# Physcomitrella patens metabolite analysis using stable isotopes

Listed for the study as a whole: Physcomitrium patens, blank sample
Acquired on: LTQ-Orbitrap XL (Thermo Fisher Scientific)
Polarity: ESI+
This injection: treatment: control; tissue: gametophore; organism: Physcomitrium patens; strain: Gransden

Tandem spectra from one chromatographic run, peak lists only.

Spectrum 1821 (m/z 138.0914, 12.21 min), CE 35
121.139 (100)

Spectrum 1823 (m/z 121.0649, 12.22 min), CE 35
91.116 (8), 93.125 (100), 103.063 (8)

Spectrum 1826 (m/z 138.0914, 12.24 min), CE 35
121.136 (100)

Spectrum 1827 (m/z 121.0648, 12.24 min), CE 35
91.138 (8), 93.130 (100), 103.179 (9)

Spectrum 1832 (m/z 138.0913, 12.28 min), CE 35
121.096 (100)

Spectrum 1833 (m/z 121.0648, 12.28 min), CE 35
91.147 (8), 93.122 (100), 103.200 (9)

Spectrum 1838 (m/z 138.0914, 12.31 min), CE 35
121.131 (100)

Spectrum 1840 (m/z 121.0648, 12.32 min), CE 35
91.135 (7), 93.122 (100), 103.184 (8)

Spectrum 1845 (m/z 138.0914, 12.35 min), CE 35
121.136 (100)

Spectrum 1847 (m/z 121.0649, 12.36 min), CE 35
91.144 (8), 93.126 (100), 103.190 (8)

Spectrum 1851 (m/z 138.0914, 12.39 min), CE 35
121.102 (100)

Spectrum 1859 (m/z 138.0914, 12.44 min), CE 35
121.097 (100)

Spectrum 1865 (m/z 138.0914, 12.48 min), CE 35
121.109 (100)

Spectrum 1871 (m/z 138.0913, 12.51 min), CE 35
121.108 (100)

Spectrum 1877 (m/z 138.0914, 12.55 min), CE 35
121.131 (100)

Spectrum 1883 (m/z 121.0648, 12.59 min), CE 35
77.091 (14), 103.113 (100)

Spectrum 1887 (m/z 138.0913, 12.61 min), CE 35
121.134 (100)

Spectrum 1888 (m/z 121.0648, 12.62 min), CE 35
91.203 (9), 93.126 (100), 103.112 (8)

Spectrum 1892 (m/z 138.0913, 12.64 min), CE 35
121.113 (100)

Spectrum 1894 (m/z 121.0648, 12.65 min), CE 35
91.132 (9), 93.123 (100), 103.224 (8)

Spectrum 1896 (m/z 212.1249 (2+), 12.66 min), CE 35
180.213 (100), 182.737 (7)

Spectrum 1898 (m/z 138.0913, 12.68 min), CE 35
121.136 (100)

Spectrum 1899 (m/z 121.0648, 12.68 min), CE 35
91.124 (8), 93.106 (100), 103.110 (8)

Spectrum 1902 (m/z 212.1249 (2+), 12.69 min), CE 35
180.209 (100), 182.664 (8)

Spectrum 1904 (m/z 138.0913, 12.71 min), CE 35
121.108 (100)

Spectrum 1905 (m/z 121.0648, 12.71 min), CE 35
93.929 (30), 94.918 (15), 96.061 (35), 98.136 (25), 105.053 (100)

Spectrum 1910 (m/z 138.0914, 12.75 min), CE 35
121.157 (100)

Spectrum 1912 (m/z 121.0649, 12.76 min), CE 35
91.181 (8), 93.129 (100), 103.129 (10)

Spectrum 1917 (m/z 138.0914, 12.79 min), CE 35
121.117 (100)

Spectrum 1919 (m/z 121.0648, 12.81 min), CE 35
58.954 (36), 61.033 (17), 84.895 (7), 94.122 (20), 99.068 (67), 107.050 (34), 111.958 (100), 113.953 (43), 115.080 (8)
